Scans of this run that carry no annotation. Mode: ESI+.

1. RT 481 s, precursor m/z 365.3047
m/z | 相対強度
:--- | :---
90.059 | 39
123.042 | 27
161.117 | 39
168.045 | 55
179.082 | 41
226.948 | 27
241.042 | 36
245.140 | 53
247.070 | 38
318.014 | 27
347.153 | 30
349.203 | 27
363.336 | 86
365.307 | 100

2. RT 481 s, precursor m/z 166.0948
m/z | 相対強度
:--- | :---
81.041 | 3
108.907 | 5
113.974 | 3
123.093 | 5
124.086 | 83
125.076 | 12
125.093 | 6
126.062 | 2
126.980 | 4
131.949 | 4
137.077 | 3
166.097 | 100

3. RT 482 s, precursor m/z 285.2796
m/z | 相対強度
:--- | :---
79.054 | 7
80.949 | 7
85.101 | 8
89.060 | 16
111.119 | 12
137.089 | 7
137.133 | 8
145.122 | 8
163.113 | 8
183.083 | 8
216.883 | 7
242.097 | 8
267.194 | 8
285.283 | 100

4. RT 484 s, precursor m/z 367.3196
m/z | 相対強度
:--- | :---
80.948 | 6
87.975 | 7
95.087 | 5
155.064 | 6
163.006 | 8
178.063 | 6
191.000 | 5
223.090 | 5
237.110 | 8
287.276 | 5
311.122 | 7
311.183 | 6
365.134 | 67
367.316 | 100

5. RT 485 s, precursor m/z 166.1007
m/z | 相対強度
:--- | :---
83.060 | 4
84.042 | 3
107.041 | 2
124.086 | 62
125.078 | 8
148.086 | 8
166.098 | 100

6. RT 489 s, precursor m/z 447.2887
m/z | 相対強度
:--- | :---
92.995 | 10
117.055 | 9
187.034 | 37
188.039 | 11
226.951 | 15
239.149 | 9
373.770 | 11
399.260 | 12
409.984 | 12
444.445 | 10
445.187 | 9
445.241 | 26
445.311 | 9
447.288 | 100

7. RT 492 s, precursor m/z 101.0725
m/z | 相対強度
:--- | :---
78.941 | 5
83.086 | 7
84.045 | 5
101.071 | 100

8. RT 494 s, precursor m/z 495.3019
m/z | 相対強度
:--- | :---
154.917 | 3
167.106 | 5
195.969 | 5
212.039 | 3
223.095 | 3
226.951 | 7
233.038 | 3
250.077 | 3
252.885 | 5
253.146 | 4
351.215 | 3
493.229 | 6
493.307 | 3
495.299 | 100

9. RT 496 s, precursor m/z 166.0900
m/z | 相対強度
:--- | :---
97.076 | 3
106.902 | 3
107.057 | 7
108.044 | 5
109.073 | 6
124.088 | 100
125.070 | 11
125.090 | 5
126.021 | 3
148.087 | 9
149.073 | 4
150.995 | 4

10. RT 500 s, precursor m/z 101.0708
m/z | 相対強度
:--- | :---
99.006 | 5
101.071 | 100

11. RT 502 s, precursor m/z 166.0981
m/z | 相対強度
:--- | :---
81.036 | 5
83.056 | 3
95.047 | 4
107.055 | 4
123.093 | 6
124.086 | 89
125.088 | 13
126.121 | 3
140.071 | 3
148.083 | 4
149.022 | 3
149.077 | 4
149.099 | 5
166.098 | 100

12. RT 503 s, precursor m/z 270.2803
m/z | 相対強度
:--- | :---
127.034 | 6
135.003 | 6
152.008 | 5
153.013 | 3
169.126 | 3
189.125 | 4
211.044 | 5
230.110 | 5
230.142 | 8
252.127 | 4
255.115 | 3
270.279 | 100

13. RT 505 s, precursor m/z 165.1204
m/z | 相対強度
:--- | :---
84.045 | 11
107.060 | 12
123.092 | 4
124.088 | 100
125.070 | 6
125.092 | 6
136.049 | 4
136.099 | 5
146.106 | 5
148.086 | 11

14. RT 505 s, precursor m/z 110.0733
m/z | 相対強度
:--- | :---
88.006 | 12
89.007 | 9
93.040 | 6
97.008 | 8
106.012 | 17
110.072 | 100

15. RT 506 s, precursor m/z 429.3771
m/z | 相対強度
:--- | :---
85.101 | 7
90.976 | 18
158.966 | 18
184.885 | 7
189.130 | 6
207.208 | 6
213.169 | 6
226.954 | 19
241.137 | 8
284.827 | 9
299.939 | 9
339.349 | 7
427.309 | 47
429.376 | 100

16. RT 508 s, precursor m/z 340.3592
m/z | 相対強度
:--- | :---
88.080 | 3
163.068 | 3
175.042 | 2
190.017 | 2
205.128 | 2
218.020 | 2
221.991 | 2
241.751 | 2
272.956 | 2
304.306 | 2
321.325 | 2
338.104 | 12
338.323 | 2
340.359 | 100

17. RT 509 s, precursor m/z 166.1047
m/z | 相対強度
:--- | :---
83.061 | 3
84.045 | 16
85.038 | 6
107.059 | 6
108.048 | 4
109.057 | 5
124.044 | 7
124.086 | 100
125.058 | 3
125.082 | 12
126.079 | 4
148.090 | 9
149.074 | 8
150.078 | 3

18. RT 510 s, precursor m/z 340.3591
m/z | 相対強度
:--- | :---
80.947 | 5
101.069 | 5
109.099 | 4
111.082 | 5
136.122 | 5
163.080 | 5
203.035 | 5
203.055 | 6
203.083 | 4
237.145 | 5
282.822 | 6
338.095 | 8
338.120 | 12
340.356 | 100

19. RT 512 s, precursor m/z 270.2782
m/z | 相対強度
:--- | :---
80.947 | 4
133.100 | 3
135.008 | 7
147.859 | 5
148.087 | 4
149.069 | 5
181.087 | 5
184.882 | 3
227.056 | 3
227.116 | 4
230.141 | 8
230.242 | 4
233.031 | 4
270.279 | 100

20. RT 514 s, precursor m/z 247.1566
m/z | 相対強度
:--- | :---
80.949 | 3
107.060 | 3
124.087 | 100
125.059 | 4
125.091 | 11
149.092 | 3
151.088 | 4
165.116 | 6
178.095 | 5
190.098 | 3
191.164 | 5
203.103 | 4
207.140 | 3
247.159 | 17

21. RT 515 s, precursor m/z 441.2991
m/z | 相対強度
:--- | :---
83.085 | 6
87.038 | 8
117.095 | 8
121.031 | 6
191.012 | 7
197.082 | 6
258.810 | 7
274.109 | 8
299.261 | 7
304.153 | 6
375.840 | 6
399.230 | 9
423.246 | 7
441.306 | 100

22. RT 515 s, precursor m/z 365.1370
m/z | 相対強度
:--- | :---
90.978 | 15
158.967 | 18
184.888 | 5
193.077 | 5
197.078 | 5
226.952 | 22
252.875 | 17
320.967 | 5
329.169 | 5
331.807 | 5
365.137 | 100

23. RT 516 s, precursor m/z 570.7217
m/z | 相対強度
:--- | :---
115.075 | 13
117.085 | 14
123.049 | 10
157.124 | 15
175.134 | 25
194.102 | 12
195.974 | 14
233.172 | 14
244.168 | 19
568.282 | 11
568.403 | 13
568.441 | 10
568.572 | 23
570.723 | 100

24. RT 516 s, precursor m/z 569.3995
m/z | 相対強度
:--- | :---
117.084 | 41
158.125 | 38
186.122 | 100
190.016 | 42
204.080 | 38
267.173 | 58
273.196 | 64
282.277 | 43
363.282 | 43
424.753 | 47
430.901 | 42
549.492 | 41
566.561 | 42
567.888 | 46

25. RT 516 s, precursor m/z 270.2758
m/z | 相対強度
:--- | :---
111.047 | 42
113.133 | 63
124.086 | 86
135.000 | 38
139.012 | 34
148.088 | 74
149.064 | 42
172.092 | 34
184.890 | 35
188.129 | 28
210.127 | 35
230.131 | 100
245.127 | 45
253.112 | 46

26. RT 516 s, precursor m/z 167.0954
m/z | 相対強度
:--- | :---
84.054 | 2
85.039 | 4
85.077 | 2
124.088 | 100
125.078 | 13
126.102 | 3
127.069 | 3
149.072 | 3
150.067 | 6
151.006 | 5
167.099 | 13

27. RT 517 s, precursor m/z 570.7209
m/z | 相対強度
:--- | :---
81.030 | 7
117.090 | 9
140.070 | 7
186.116 | 17
215.147 | 12
228.956 | 7
234.121 | 7
291.214 | 9
312.324 | 7
380.237 | 13
389.262 | 10
565.051 | 7
568.421 | 10
570.717 | 100

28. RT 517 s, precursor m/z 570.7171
m/z | 相対強度
:--- | :---
81.028 | 10
117.091 | 6
186.123 | 11
236.960 | 5
247.838 | 8
273.184 | 5
282.952 | 5
287.215 | 5
311.216 | 4
380.254 | 8
408.262 | 4
539.877 | 5
568.577 | 5
570.718 | 100

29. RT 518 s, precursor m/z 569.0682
m/z | 相対強度
:--- | :---
117.090 | 100
184.890 | 42
267.179 | 44
279.206 | 38
284.810 | 42
298.276 | 45
362.928 | 42
427.241 | 55
476.777 | 40
487.038 | 43
525.651 | 42
535.205 | 39
566.564 | 38
567.556 | 57

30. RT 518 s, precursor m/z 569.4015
m/z | 相対強度
:--- | :---
117.089 | 74
175.134 | 47
184.895 | 25
186.123 | 100
226.947 | 22
233.194 | 23
244.155 | 26
273.183 | 38
282.288 | 22
284.807 | 28
331.212 | 27
430.781 | 21
566.554 | 24
567.473 | 27

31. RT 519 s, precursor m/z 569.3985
m/z | 相対強度
:--- | :---
81.030 | 71
90.980 | 23
117.090 | 100
157.123 | 26
184.889 | 30
186.123 | 74
215.146 | 34
255.161 | 34
273.187 | 35
291.216 | 36
325.217 | 31
342.217 | 30
362.930 | 27
567.851 | 36

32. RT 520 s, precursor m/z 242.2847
m/z | 相対強度
:--- | :---
85.102 | 4
107.964 | 3
125.976 | 7
136.085 | 3
153.066 | 5
160.076 | 7
182.133 | 8
184.885 | 8
195.975 | 4
223.113 | 5
242.282 | 100

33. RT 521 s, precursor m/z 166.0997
m/z | 相対強度
:--- | :---
81.041 | 2
82.026 | 2
84.056 | 1
85.044 | 2
85.052 | 2
98.070 | 1
124.087 | 59
125.084 | 11
148.063 | 2
148.086 | 12
149.070 | 2
166.097 | 100

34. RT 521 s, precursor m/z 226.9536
m/z | 相対強度
:--- | :---
90.976 | 100
91.979 | 8
107.966 | 6
158.963 | 37
170.077 | 4
186.094 | 11
186.128 | 5
225.065 | 5

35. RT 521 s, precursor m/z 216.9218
m/z | 相対強度
:--- | :---
80.948 | 79
90.976 | 100
133.927 | 40
148.070 | 50
160.059 | 60
175.096 | 52
176.118 | 38
177.103 | 35
190.137 | 56
215.121 | 46

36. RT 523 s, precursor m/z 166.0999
m/z | 相対強度
:--- | :---
83.062 | 5
84.046 | 5
84.079 | 2
107.062 | 4
124.086 | 82
125.075 | 5
131.065 | 2
139.085 | 2
148.084 | 5
163.085 | 2
166.097 | 100

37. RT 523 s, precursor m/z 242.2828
m/z | 相対強度
:--- | :---
161.107 | 7
172.070 | 7
173.117 | 4
184.886 | 6
197.993 | 5
216.049 | 6
216.112 | 4
226.121 | 6
227.121 | 5
242.282 | 100

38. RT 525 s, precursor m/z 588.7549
m/z | 相対強度
:--- | :---
156.008 | 56
160.130 | 54
216.922 | 71
226.950 | 53
235.959 | 68
247.831 | 53
252.878 | 100
347.281 | 47
494.895 | 59
574.586 | 54
583.381 | 49
585.417 | 81
585.490 | 54
586.040 | 81

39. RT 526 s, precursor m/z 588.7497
m/z | 相対強度
:--- | :---
157.106 | 65
193.144 | 62
227.991 | 69
233.174 | 92
244.144 | 60
248.172 | 69
260.863 | 62
306.879 | 73
387.964 | 63
436.039 | 62
585.485 | 89
585.723 | 69
586.363 | 100
586.423 | 77

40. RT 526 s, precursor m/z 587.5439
m/z | 相対強度
:--- | :---
81.030 | 25
99.080 | 24
117.090 | 33
175.131 | 22
184.884 | 45
244.167 | 17
248.167 | 17
311.224 | 21
325.214 | 17
389.267 | 24
558.020 | 26
567.456 | 21
585.423 | 25
587.552 | 100

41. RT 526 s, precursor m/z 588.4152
m/z | 相対強度
:--- | :---
117.089 | 82
162.118 | 55
184.887 | 83
186.125 | 100
235.964 | 69
244.169 | 64
286.873 | 44
325.224 | 77
325.993 | 42
429.283 | 45
558.016 | 45
585.509 | 53
586.031 | 79
586.435 | 42

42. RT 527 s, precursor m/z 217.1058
m/z | 相対強度
:--- | :---
80.946 | 11
90.980 | 6
108.079 | 6
136.062 | 7
147.090 | 8
165.090 | 5
199.091 | 7
215.124 | 5
217.105 | 100

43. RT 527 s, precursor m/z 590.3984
m/z | 相対強度
:--- | :---
81.030 | 13
117.093 | 7
157.101 | 6
175.133 | 17
186.124 | 10
267.178 | 9
302.706 | 7
587.414 | 6
587.459 | 6
587.547 | 52
588.395 | 7
588.555 | 35
588.897 | 7
590.402 | 100

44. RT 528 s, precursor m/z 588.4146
m/z | 相対強度
:--- | :---
81.032 | 80
90.977 | 47
117.092 | 100
118.095 | 47
175.139 | 64
184.886 | 50
186.123 | 81
215.144 | 60
244.171 | 73
286.864 | 53
291.212 | 42
302.220 | 57
371.238 | 35
586.062 | 65

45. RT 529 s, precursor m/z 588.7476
m/z | 相対強度
:--- | :---
81.031 | 30
115.073 | 23
117.091 | 100
129.958 | 20
175.131 | 44
177.113 | 20
186.131 | 44
233.179 | 20
244.166 | 42
247.816 | 25
284.810 | 21
342.722 | 20
380.743 | 31
586.045 | 23

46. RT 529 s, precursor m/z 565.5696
m/z | 相対強度
:--- | :---
168.039 | 11
226.934 | 11
226.956 | 15
281.296 | 16
282.280 | 100
283.294 | 19
299.301 | 19
309.326 | 24
310.311 | 99
311.317 | 20
327.337 | 24
352.808 | 13
563.380 | 11
565.570 | 83

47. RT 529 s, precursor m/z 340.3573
m/z | 相対強度
:--- | :---
88.077 | 5
90.969 | 6
105.030 | 5
123.073 | 5
132.074 | 5
142.936 | 5
145.102 | 6
147.003 | 8
185.886 | 6
223.097 | 5
337.113 | 4
338.115 | 8
338.330 | 5
340.356 | 100

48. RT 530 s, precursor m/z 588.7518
m/z | 相対強度
:--- | :---
81.030 | 67
115.077 | 24
117.090 | 100
175.126 | 35
186.128 | 82
215.132 | 23
215.149 | 36
226.953 | 32
244.166 | 27
247.827 | 22
273.171 | 19
291.217 | 22
581.613 | 19
585.447 | 19

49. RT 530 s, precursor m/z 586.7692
m/z | 相対強度
:--- | :---
81.033 | 69
99.079 | 43
115.077 | 34
117.091 | 100
157.119 | 38
186.121 | 72
215.146 | 38
302.208 | 28
305.885 | 44
313.202 | 33
389.253 | 54
487.324 | 37
558.016 | 29
583.374 | 29

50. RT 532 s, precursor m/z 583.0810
m/z | 相対強度
:--- | :---
81.030 | 68
87.047 | 53
115.076 | 83
117.078 | 77
117.089 | 82
155.073 | 58
175.138 | 85
184.888 | 77
223.095 | 60
255.165 | 58
263.961 | 100
379.231 | 58
564.536 | 77
581.281 | 65

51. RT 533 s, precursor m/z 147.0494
m/z | 相対強度
:--- | :---
80.949 | 4
103.052 | 11
105.952 | 4
120.079 | 5
121.968 | 4
122.953 | 3
123.963 | 100
131.058 | 3
132.965 | 3
133.960 | 11
147.053 | 6

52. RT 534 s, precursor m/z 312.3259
m/z | 相対強度
:--- | :---
82.944 | 7
97.103 | 14
152.116 | 6
174.015 | 6
180.081 | 7
184.888 | 13
230.140 | 7
240.138 | 8
252.873 | 10
265.220 | 6
270.282 | 8
272.134 | 6
310.287 | 11
312.328 | 100

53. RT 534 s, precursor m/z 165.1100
m/z | 相対強度
:--- | :---
80.049 | 4
82.064 | 8
85.049 | 3
107.057 | 7
123.090 | 6
124.087 | 100
125.073 | 4
136.081 | 3
148.086 | 25
153.980 | 4
165.113 | 32

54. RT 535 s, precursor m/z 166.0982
m/z | 相対強度
:--- | :---
80.947 | 2
83.058 | 2
84.042 | 4
85.042 | 2
107.074 | 3
124.086 | 92
125.082 | 7
148.086 | 6
166.097 | 100

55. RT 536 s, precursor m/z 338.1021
m/z | 相対強度
:--- | :---
85.102 | 14
169.031 | 14
170.982 | 14
183.062 | 15
194.190 | 14
195.136 | 14
225.117 | 16
251.081 | 14
272.881 | 22
280.160 | 14
318.309 | 17
321.244 | 16
322.164 | 16
338.106 | 100

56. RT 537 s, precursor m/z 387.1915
m/z | 相対強度
:--- | :---
123.108 | 13
148.087 | 9
152.012 | 9
184.892 | 17
197.082 | 8
203.088 | 8
219.009 | 8
252.882 | 19
285.809 | 8
340.766 | 13
341.197 | 10
385.184 | 8
385.264 | 43
387.196 | 100

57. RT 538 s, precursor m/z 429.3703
m/z | 相対強度
:--- | :---
90.977 | 24
151.147 | 10
165.084 | 11
191.106 | 8
215.144 | 9
226.950 | 45
236.132 | 8
242.854 | 10
244.846 | 14
331.248 | 9
427.218 | 16
427.259 | 10
427.304 | 100
429.368 | 42

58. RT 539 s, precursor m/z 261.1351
m/z | 相対強度
:--- | :---
200.097 | 50
201.074 | 52
202.105 | 55
244.070 | 100

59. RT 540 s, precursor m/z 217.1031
m/z | 相対強度
:--- | :---
80.948 | 22
90.978 | 4
94.996 | 3
125.084 | 5
148.079 | 3
157.061 | 4
174.092 | 5
189.097 | 4
217.105 | 100

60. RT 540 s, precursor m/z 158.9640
m/z | 相対強度
:--- | :---
90.977 | 100
117.952 | 5
119.072 | 8
132.050 | 11
139.991 | 10

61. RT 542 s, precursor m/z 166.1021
m/z | 相対強度
:--- | :---
81.043 | 3
84.045 | 10
107.059 | 5
122.071 | 3
123.091 | 4
124.086 | 100
125.086 | 17
137.107 | 4
148.086 | 15
151.010 | 4

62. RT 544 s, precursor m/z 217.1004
m/z | 相対強度
:--- | :---
80.928 | 34
80.948 | 26
90.975 | 100
174.102 | 24
174.967 | 41
176.094 | 16

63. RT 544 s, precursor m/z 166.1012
m/z | 相対強度
:--- | :---
81.042 | 2
83.060 | 4
84.049 | 4
84.064 | 2
123.092 | 2
124.087 | 90
125.078 | 13
125.099 | 5
126.066 | 2
137.056 | 2
148.086 | 12
149.077 | 3
151.000 | 3
166.097 | 100

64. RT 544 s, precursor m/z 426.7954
m/z | 相対強度
:--- | :---
90.976 | 77
125.066 | 21
148.007 | 21
158.962 | 40
163.107 | 21
165.089 | 100
166.090 | 30
168.038 | 22
177.089 | 71
191.105 | 31
226.953 | 22
280.997 | 21
407.313 | 25
425.214 | 22

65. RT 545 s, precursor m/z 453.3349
m/z | 相対強度
:--- | :---
170.037 | 6
175.132 | 7
182.901 | 8
187.036 | 96
188.037 | 10
205.024 | 6
205.051 | 13
216.926 | 9
247.039 | 6
277.074 | 6
391.179 | 6
429.099 | 8
451.266 | 7
453.331 | 100

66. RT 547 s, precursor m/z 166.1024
m/z | 相対強度
:--- | :---
83.059 | 4
84.044 | 4
107.061 | 4
107.944 | 3
123.913 | 2
124.086 | 100
125.050 | 3
125.070 | 13
125.087 | 8
148.085 | 6
150.067 | 2

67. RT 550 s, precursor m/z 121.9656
m/z | 相対強度
:--- | :---
105.070 | 13
107.057 | 9
121.966 | 100

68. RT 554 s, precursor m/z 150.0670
m/z | 相対強度
:--- | :---
80.946 | 29
82.943 | 29
91.055 | 40
108.054 | 53
111.084 | 29
123.096 | 34
133.078 | 56
133.973 | 34
134.072 | 61
150.066 | 100

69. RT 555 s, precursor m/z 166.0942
m/z | 相対強度
:--- | :---
84.044 | 5
85.038 | 2
89.039 | 2
107.062 | 6
123.061 | 2
124.087 | 89
125.077 | 4
148.086 | 15
149.136 | 2
166.097 | 100

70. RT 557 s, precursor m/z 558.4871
m/z | 相対強度
:--- | :---
87.043 | 56
101.118 | 23
219.119 | 22
226.952 | 23
252.264 | 45
492.939 | 23
511.351 | 48
520.499 | 23
538.530 | 51
539.524 | 34
556.384 | 31
556.450 | 27
556.525 | 95
558.493 | 100

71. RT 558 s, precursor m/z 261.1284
m/z | 相対強度
:--- | :---
90.975 | 25
126.027 | 25
133.076 | 8
158.964 | 8
160.099 | 8
179.109 | 9
184.889 | 11
189.066 | 8
204.102 | 7
215.066 | 7
244.118 | 7
248.008 | 7
259.112 | 7
261.128 | 100

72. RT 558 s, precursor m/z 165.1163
m/z | 相対強度
:--- | :---
84.044 | 5
107.060 | 10
109.056 | 2
109.074 | 4
123.068 | 3
123.085 | 3
124.086 | 100
125.072 | 13
139.085 | 3
141.071 | 3
147.087 | 2
148.088 | 11
149.075 | 2
165.114 | 31

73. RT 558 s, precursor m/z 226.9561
m/z | 相対強度
:--- | :---
80.946 | 9
81.076 | 9
90.976 | 100
91.019 | 4
91.102 | 5
99.093 | 9
105.032 | 6
108.985 | 5
146.071 | 5
158.964 | 43
196.095 | 8
200.114 | 6
213.110 | 5
226.957 | 6

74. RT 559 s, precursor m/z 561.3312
m/z | 相対強度
:--- | :---
99.080 | 15
139.113 | 11
158.963 | 22
168.037 | 9
181.122 | 8
226.954 | 20
515.336 | 10
516.304 | 9
558.369 | 13
559.278 | 11
559.318 | 15
559.378 | 100
559.523 | 53
561.323 | 82

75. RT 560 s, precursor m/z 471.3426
m/z | 相対強度
:--- | :---
90.976 | 83
101.067 | 50
106.118 | 46
149.137 | 46
177.106 | 50
191.026 | 80
233.033 | 48
297.899 | 46
336.920 | 72
345.231 | 54
380.866 | 50
428.960 | 52
469.236 | 59
469.314 | 100

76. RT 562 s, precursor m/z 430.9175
m/z | 相対強度
:--- | :---
90.976 | 11
91.052 | 11
149.099 | 11
158.964 | 17
165.090 | 12
184.893 | 12
226.951 | 100
250.861 | 11
343.234 | 11
427.296 | 12
428.290 | 14
428.316 | 14
429.299 | 38
429.370 | 11

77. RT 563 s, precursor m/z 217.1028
m/z | 相対強度
:--- | :---
80.947 | 15
90.976 | 16
134.044 | 4
137.084 | 6
149.079 | 5
163.125 | 4
176.041 | 4
176.107 | 6
201.127 | 4
215.023 | 4
217.105 | 100

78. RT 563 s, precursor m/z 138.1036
m/z | 相対強度
:--- | :---
110.070 | 5
111.067 | 5
123.081 | 7
138.102 | 100

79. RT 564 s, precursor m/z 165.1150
m/z | 相対強度
:--- | :---
84.049 | 5
85.030 | 3
107.055 | 4
123.091 | 12
124.086 | 100
125.073 | 5
148.089 | 8
163.089 | 3
165.113 | 32

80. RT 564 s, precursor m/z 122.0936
m/z | 相対強度
:--- | :---
83.062 | 11
122.098 | 100

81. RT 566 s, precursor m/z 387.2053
m/z | 相対強度
:--- | :---
80.948 | 21
126.026 | 26
168.047 | 23
169.034 | 23
184.887 | 38
215.923 | 29
220.079 | 23
333.175 | 20
333.316 | 26
341.203 | 30
341.237 | 21
385.189 | 77
385.258 | 100
385.302 | 45

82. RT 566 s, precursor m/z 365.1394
m/z | 相対強度
:--- | :---
90.977 | 58
126.831 | 14
150.012 | 8
158.966 | 43
161.012 | 9
171.102 | 11
226.951 | 43
251.093 | 9
253.930 | 15
265.138 | 12
298.966 | 11
307.154 | 10
363.141 | 12
365.136 | 100

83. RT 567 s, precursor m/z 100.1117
m/z | 相対強度
:--- | :---
83.086 | 99
100.111 | 100

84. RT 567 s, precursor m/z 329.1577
m/z | 相対強度
:--- | :---
90.978 | 23
137.061 | 6
149.080 | 8
151.990 | 6
158.967 | 7
163.003 | 7
171.123 | 8
197.080 | 6
207.119 | 12
219.118 | 7
227.127 | 8
245.038 | 7
283.158 | 8
329.155 | 100

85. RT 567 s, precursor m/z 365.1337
m/z | 相対強度
:--- | :---
90.975 | 24
158.964 | 14
183.173 | 7
193.092 | 8
209.078 | 6
221.127 | 7
226.949 | 17
243.822 | 6
295.087 | 6
295.887 | 7
318.285 | 7
363.175 | 17
363.216 | 11
365.137 | 100

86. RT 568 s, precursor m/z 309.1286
m/z | 相対強度
:--- | :---
90.974 | 8
153.047 | 6
185.096 | 5
191.108 | 6
235.094 | 5
238.070 | 7
241.101 | 6
245.126 | 6
249.129 | 6
251.123 | 6
307.079 | 7
307.155 | 6
307.190 | 18
309.130 | 100

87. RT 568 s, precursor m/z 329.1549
m/z | 相対強度
:--- | :---
90.976 | 35
137.077 | 12
149.061 | 12
158.964 | 19
165.119 | 11
183.065 | 8
189.111 | 8
207.122 | 26
255.125 | 8
287.108 | 9
288.988 | 9
295.163 | 10
327.130 | 11
329.155 | 100

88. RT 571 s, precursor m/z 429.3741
m/z | 相対強度
:--- | :---
149.093 | 9
150.101 | 7
163.154 | 6
164.084 | 19
165.091 | 74
166.095 | 12
191.105 | 11
298.950 | 8
339.264 | 7
414.298 | 7
427.243 | 27
427.302 | 100
427.409 | 14
429.369 | 89

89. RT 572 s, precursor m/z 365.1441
m/z | 相対強度
:--- | :---
86.104 | 9
90.976 | 10
119.082 | 10
182.895 | 9
204.055 | 8
226.953 | 8
253.929 | 7
298.028 | 9
305.172 | 8
308.198 | 8
321.909 | 8
363.202 | 11
363.300 | 9
365.141 | 100

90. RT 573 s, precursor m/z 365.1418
m/z | 相対強度
:--- | :---
90.976 | 13
124.084 | 6
145.023 | 5
146.998 | 5
181.117 | 6
191.019 | 5
226.952 | 18
231.061 | 7
297.127 | 5
309.173 | 5
329.177 | 5
363.152 | 12
363.213 | 10
365.139 | 100

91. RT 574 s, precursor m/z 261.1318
m/z | 相対強度
:--- | :---
90.976 | 100
126.029 | 71
131.057 | 80
138.104 | 56
147.017 | 67
158.964 | 51
191.113 | 60
199.091 | 44
200.121 | 60
211.092 | 42
220.112 | 42
220.905 | 82
243.121 | 51
245.160 | 87

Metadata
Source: Homo sapiens
Acquired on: impact
Method: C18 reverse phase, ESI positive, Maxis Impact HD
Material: feces
Extract: ethanol-water (9:1)
Time: day 6
Clinical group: healthy
Study: Malawi Legume Study
Tags: Stool, metabolomics
